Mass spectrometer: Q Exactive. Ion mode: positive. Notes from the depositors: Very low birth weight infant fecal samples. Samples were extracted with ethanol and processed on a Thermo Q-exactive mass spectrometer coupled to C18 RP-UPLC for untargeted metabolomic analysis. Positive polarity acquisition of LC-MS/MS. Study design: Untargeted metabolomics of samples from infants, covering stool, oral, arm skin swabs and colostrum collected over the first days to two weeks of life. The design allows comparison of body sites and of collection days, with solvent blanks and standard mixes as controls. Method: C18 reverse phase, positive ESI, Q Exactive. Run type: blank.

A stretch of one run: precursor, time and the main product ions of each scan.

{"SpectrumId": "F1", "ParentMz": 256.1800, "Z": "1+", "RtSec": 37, "Mz": [89.0598,133.0859,140.0682,239.1488,232.9286,84.9599,158.9275,250.9385,213.9228,123.0547,176.9376,204.9336,177.1124,214.9191,81.0700,71.0858,57.0704,87.0444], "intensity": [100,70,70,64,34,17,15,14,13,10,7,7,6,6,5,4,4,4]}

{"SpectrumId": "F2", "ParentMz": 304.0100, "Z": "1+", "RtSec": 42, "Mz": [223.0560,186.0899,221.0591,224.0592,185.0824,206.0293,90.9767,187.0924,108.0682,222.0618,107.0603], "intensity": [100,31,17,15,11,8,5,3,3,2,2]}

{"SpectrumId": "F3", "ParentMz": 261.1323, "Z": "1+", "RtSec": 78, "Mz": [261.1319,237.9075,90.9766,123.0805,115.0363,171.9725,234.7867,121.1574,126.9625,84.9600,57.0705], "intensity": [100,7,6,3,3,3,3,3,3,2,2]}

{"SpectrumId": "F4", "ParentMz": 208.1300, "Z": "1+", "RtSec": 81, "Mz": [84.9599,149.0600,143.9970,208.1332,184.9696,125.9862,102.9703,87.0443,150.0650,58.0657,181.0291,120.9809,163.0175,181.0972,203.9388,123.0808,59.0498,73.0287], "intensity": [100,51,40,37,32,21,14,10,4,4,3,3,3,3,3,3,3,3]}

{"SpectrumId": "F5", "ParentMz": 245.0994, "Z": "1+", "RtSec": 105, "Mz": [245.0995,198.9887,115.0367,220.9050,86.0968,183.1010], "intensity": [100,82,37,8,6,6]}

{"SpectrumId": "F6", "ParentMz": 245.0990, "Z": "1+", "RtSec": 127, "Mz": [245.0996,189.0032,190.0019,198.9893,156.0113,147.1169,179.9981,101.0597,157.0232,211.1323,203.9855,115.0368,185.9747,193.1224,187.9708,165.1270,111.0454,96.9088], "intensity": [100,46,35,23,22,21,16,10,9,7,7,6,6,5,5,5,4,4]}

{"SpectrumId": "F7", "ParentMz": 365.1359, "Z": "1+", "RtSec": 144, "Mz": [365.1365,285.9376,111.8734,80.9486,77.8961,58.0655], "intensity": [100,7,7,7,6,5]}

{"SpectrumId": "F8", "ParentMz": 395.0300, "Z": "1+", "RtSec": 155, "Mz": [367.0387,385.0492,355.0460,368.0422,386.0529,349.0289,210.8445,109.9372,87.0440,81.0700,101.0663], "intensity": [100,82,37,20,12,10,5,5,5,5,4]}

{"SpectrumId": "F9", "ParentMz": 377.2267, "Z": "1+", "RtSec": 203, "Mz": [377.2270,337.1041,306.1065,85.0752,62.0234], "intensity": [100,11,3,2,2]}

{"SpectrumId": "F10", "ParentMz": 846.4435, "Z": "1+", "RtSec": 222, "Mz": [119.0856,135.0803,415.2119,120.0889,281.1389,129.0545,69.0338,107.0855,416.2141,147.0655,111.0442], "intensity": [100,27,13,7,4,4,4,4,3,3,2]}

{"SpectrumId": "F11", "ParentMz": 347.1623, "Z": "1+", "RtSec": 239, "Mz": [347.1613,80.9479,90.9766,278.8917,64.9781], "intensity": [100,54,38,6,6]}

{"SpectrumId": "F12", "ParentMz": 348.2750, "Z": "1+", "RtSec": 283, "Mz": [90.9768,80.9482,89.0234,82.9449,64.9778], "intensity": [100,41,24,13,13]}

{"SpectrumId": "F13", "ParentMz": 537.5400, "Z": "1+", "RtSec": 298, "Mz": [282.2785,281.2963,299.3053,283.2818,299.0612,64.9778,264.2690,537.5364,142.1014,181.1289,52.0077,83.9157], "intensity": [100,30,22,18,17,6,5,5,4,4,3,3]}

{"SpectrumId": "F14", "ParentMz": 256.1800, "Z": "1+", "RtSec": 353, "Mz": [89.0598,239.1486,133.0858,240.1517,161.9696,177.1120,117.9803,157.8579,87.0442,146.1335,249.8969,151.0960,242.8123,78.9928], "intensity": [100,62,56,14,6,6,4,4,4,4,3,3,3,3]}

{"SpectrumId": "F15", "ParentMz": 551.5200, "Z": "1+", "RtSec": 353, "Mz": [282.2786,296.2577,295.2749,281.2948,313.2855,283.2829,551.5162,299.3063,296.2894,295.3059,89.0598,297.2620,238.1304,186.1785,430.2649], "intensity": [100,100,45,37,21,20,20,17,9,8,7,7,5,5,5]}

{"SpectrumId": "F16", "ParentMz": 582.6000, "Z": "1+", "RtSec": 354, "Mz": [282.2781,281.2948,299.3044,283.2823,537.5347,538.5367,95.0855,264.2682,83.0855,73.0289,69.0705,57.0704,71.0861,251.2564,270.1897], "intensity": [100,36,32,23,15,5,5,4,4,4,3,3,3,3,2]}

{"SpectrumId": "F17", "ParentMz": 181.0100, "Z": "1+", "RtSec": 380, "Mz": [116.9719,139.9879,140.9959,98.9612,164.0817,125.9722,140.0819,117.9808,141.0657,57.9352,139.0979,114.9562,148.9617,138.1024], "intensity": [100,90,18,10,7,5,4,4,3,3,3,3,3,2]}

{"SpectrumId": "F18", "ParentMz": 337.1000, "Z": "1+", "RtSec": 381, "Mz": [337.1045,296.1518,151.0967,89.0597], "intensity": [100,10,7,5]}

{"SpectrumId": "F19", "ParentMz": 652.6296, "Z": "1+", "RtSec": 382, "Mz": [264.2681,265.2731,252.2684,250.2531,282.2787,267.2876,474.1875,294.0695,525.3220,56.0501,112.0766,454.7597,71.0857,85.9922,51.9323], "intensity": [100,22,18,7,6,4,4,4,4,3,3,3,3,2,2]}

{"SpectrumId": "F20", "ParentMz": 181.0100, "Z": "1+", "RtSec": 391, "Mz": [116.9719,139.9879,140.9959,98.9612,164.0819,140.0818,138.1024,139.0978,125.9724,141.0659,117.9807,57.9353,114.9564,148.9623,139.0865,121.0761,97.0760], "intensity": [100,93,18,10,8,6,5,5,5,5,5,3,3,2,2,2,2]}

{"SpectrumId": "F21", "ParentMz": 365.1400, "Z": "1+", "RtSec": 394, "Mz": [365.1361,64.9779,73.0287,90.9766,57.0704,333.9135,116.9209,92.0028,69.9054,51.9372], "intensity": [100,14,12,12,12,8,7,6,6,5]}

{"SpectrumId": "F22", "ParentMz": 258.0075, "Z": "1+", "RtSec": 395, "Mz": [87.9771,104.0083,190.0205,147.0141,105.0037,90.9768,107.0606,148.0098,89.0598,216.1255,122.9833,120.1510], "intensity": [100,76,19,15,11,9,4,4,4,2,2,2]}

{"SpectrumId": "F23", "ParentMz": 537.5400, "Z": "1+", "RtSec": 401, "Mz": [282.2781,281.2946,299.3050,283.2827,299.0596,300.3080,264.2679,537.5364,64.9778,87.9770,212.9448], "intensity": [100,31,29,20,7,4,4,4,3,3,2]}

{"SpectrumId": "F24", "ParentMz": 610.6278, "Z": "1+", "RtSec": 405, "Mz": [282.2779,310.3091,281.2950,565.5679,309.3260,327.3380,299.3054,311.3143,283.2833,566.5686,328.3394,300.3082], "intensity": [100,95,33,32,29,22,22,18,14,12,3,2]}

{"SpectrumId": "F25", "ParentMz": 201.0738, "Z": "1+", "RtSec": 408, "Mz": [201.0733,90.9767,128.1433,184.0451,161.0946,59.0608,160.0872,161.0191,100.0756,161.0701], "intensity": [100,93,11,8,3,3,3,3,2,2]}

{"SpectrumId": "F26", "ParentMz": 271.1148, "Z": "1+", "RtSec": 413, "Mz": [271.1152,230.1405,231.1244,135.0029,162.9980,148.0865,184.8890,90.9766,124.0869,149.0710,225.1100,230.0898,87.9772,189.1143,213.1137,254.2482,64.9779,268.7401], "intensity": [100,92,43,34,26,12,12,12,11,9,4,3,3,3,3,3,3,2]}

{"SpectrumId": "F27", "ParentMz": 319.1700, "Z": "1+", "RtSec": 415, "Mz": [319.1661,82.9450,184.8887,80.9480,90.9767,86.1141], "intensity": [100,30,23,13,5,3]}

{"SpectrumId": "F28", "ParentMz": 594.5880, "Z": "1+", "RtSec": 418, "Mz": [264.2683,310.3082,236.2376,265.2717,282.2793,311.3134,309.3262,64.9778,252.2694,59.0608,90.9766,327.3367,328.3384,109.8578,434.0267,265.7751,167.8913,310.3381], "intensity": [100,39,36,14,13,12,11,7,6,6,4,4,4,3,3,3,3,3]}

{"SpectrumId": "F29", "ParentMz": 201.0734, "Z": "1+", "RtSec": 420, "Mz": [90.9767,201.0733,128.1436,184.0448,161.0689,160.0868,59.0609,161.1077], "intensity": [100,83,8,5,4,3,2,2]}

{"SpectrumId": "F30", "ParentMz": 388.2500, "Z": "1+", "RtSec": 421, "Mz": [89.0598,133.0859,184.8888,371.2265,252.8758,177.1120,64.9777,87.0439,90.0629,290.9537,185.8876,254.2543,59.0607], "intensity": [100,54,35,23,16,16,4,3,3,3,3,2,2]}
